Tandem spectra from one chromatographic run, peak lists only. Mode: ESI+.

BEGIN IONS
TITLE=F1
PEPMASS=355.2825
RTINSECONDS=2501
107.0904 7
138.0973 8
149.1353 9
157.0892 8
166.0252 6
191.1500 7
205.1797 8
227.2414 6
264.8509 8
265.2491 7
267.2867 7
311.1026 6
315.1666 7
328.3450 7
339.3366 9
343.8625 8
352.0931 10
352.3104 12
353.1573 7
353.2645 24
353.3087 9
355.2817 100
END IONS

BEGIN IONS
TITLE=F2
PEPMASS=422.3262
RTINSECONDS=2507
123.0427 25
138.0483 26
151.0878 23
154.0636 27
159.0343 22
161.1274 26
165.0890 23
175.1454 26
189.0966 21
199.0711 25
205.1315 24
213.1338 23
217.1938 22
243.1763 22
270.2779 34
292.2380 23
419.2132 26
419.2741 76
420.2718 59
420.3083 55
420.3622 39
422.3259 100
END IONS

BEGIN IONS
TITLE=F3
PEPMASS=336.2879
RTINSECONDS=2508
53.0697 24
70.9464 23
106.0641 31
108.9774 36
136.0604 26
154.0735 28
188.1081 29
241.2792 15
247.2458 17
254.2449 26
265.2526 22
277.1219 27
282.9248 35
285.0157 17
289.1124 31
316.1172 20
318.2313 17
321.1395 19
321.3034 23
333.2346 34
334.2623 16
336.2911 100
END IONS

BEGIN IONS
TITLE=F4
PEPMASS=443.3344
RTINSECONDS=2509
105.0731 13
109.1041 13
147.0928 12
149.1231 14
151.0695 30
216.0610 13
282.2693 18
326.1528 18
352.1602 13
361.2067 13
375.2304 19
403.3289 13
405.2285 13
413.1806 19
426.2972 14
427.2446 14
427.3618 13
429.3207 13
440.3666 17
441.2183 13
441.3060 16
443.3334 100
END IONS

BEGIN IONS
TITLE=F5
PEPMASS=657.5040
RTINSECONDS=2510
123.9898 15
130.9667 16
194.1167 15
202.1350 17
210.0705 16
216.1359 32
298.2126 18
304.2581 35
371.1873 15
374.2953 18
375.2295 39
377.2671 20
379.2805 100
490.2086 27
639.4564 21
654.4655 29
654.5009 19
654.5868 22
655.4792 70
655.6397 22
657.4959 66
657.5111 48
END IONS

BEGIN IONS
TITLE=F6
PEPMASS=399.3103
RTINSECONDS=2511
92.0610 19
107.0967 15
123.0452 18
145.0479 19
149.0917 17
163.0691 17
164.0839 23
249.0657 22
253.2600 15
254.1532 17
310.2267 17
323.3275 18
340.3651 24
341.3049 18
356.2749 19
362.2773 17
381.3042 22
382.3311 16
396.3401 15
397.1639 16
397.2904 27
399.3076 100
END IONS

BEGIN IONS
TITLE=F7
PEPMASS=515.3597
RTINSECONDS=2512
112.0060 18
152.0734 16
163.1123 15
189.1157 15
218.1181 16
219.1410 16
222.1152 15
240.2301 15
254.1563 15
258.1805 17
291.1818 15
310.2336 15
447.2915 15
454.3718 15
499.4638 15
512.2916 18
512.4146 20
513.2980 25
513.3431 40
513.3531 23
513.3939 35
515.3585 100
END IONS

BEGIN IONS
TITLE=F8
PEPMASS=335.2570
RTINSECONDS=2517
104.9710 7
144.8798 5
159.1014 6
175.1368 6
191.0258 5
214.2608 5
215.2545 5
277.1672 5
298.8514 6
303.3125 5
310.1590 5
317.3050 6
332.0259 5
332.3267 7
332.8017 5
333.1537 7
333.1890 6
333.2216 6
333.2486 5
333.3313 11
333.3723 7
335.2558 100
END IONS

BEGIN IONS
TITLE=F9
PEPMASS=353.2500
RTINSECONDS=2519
84.0034 22
151.0719 15
171.0042 16
181.0545 15
188.1350 11
227.1783 14
263.2347 19
287.1981 15
288.1795 13
295.2843 14
296.3034 15
313.3053 12
315.2158 18
331.3114 17
335.2935 21
336.2866 15
339.2956 18
350.2744 12
351.0676 13
351.1756 13
351.2650 13
353.2547 100
END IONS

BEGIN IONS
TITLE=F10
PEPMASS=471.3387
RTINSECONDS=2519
146.0648 26
150.0569 15
192.0995 14
195.1013 16
204.0987 16
206.0978 13
209.1463 15
217.0030 14
219.2319 16
228.1263 15
279.2271 15
322.2160 14
330.2355 14
408.3083 14
414.1713 16
441.2974 15
451.3414 18
457.2935 15
469.3283 19
469.3439 24
469.3943 21
471.3335 100
END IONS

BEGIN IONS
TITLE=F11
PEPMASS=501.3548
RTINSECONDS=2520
116.0699 11
137.0537 11
213.1075 13
225.8616 13
258.1724 11
289.8936 14
329.7445 12
356.2644 21
389.3312 11
394.2247 11
420.3168 11
425.3214 12
484.3114 26
484.6611 12
485.3083 11
486.3347 15
487.3526 11
498.6727 11
498.8770 11
499.3729 22
499.8546 14
501.3505 100
END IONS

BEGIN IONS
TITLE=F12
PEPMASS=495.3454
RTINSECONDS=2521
184.0717 37
203.1313 46
217.1555 35
229.0645 40
238.1265 34
274.2164 40
277.2607 34
280.2019 34
281.2847 44
282.2727 35
290.0595 36
314.0697 37
345.2290 39
453.3388 37
457.1136 42
459.3482 39
461.3576 46
462.3576 49
482.3307 36
484.3151 51
493.3336 100
495.3395 75
END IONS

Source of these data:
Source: Mus musculus
Mass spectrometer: maXis
Sample: material: feces
Data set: Autism MIA mouse model 20140808
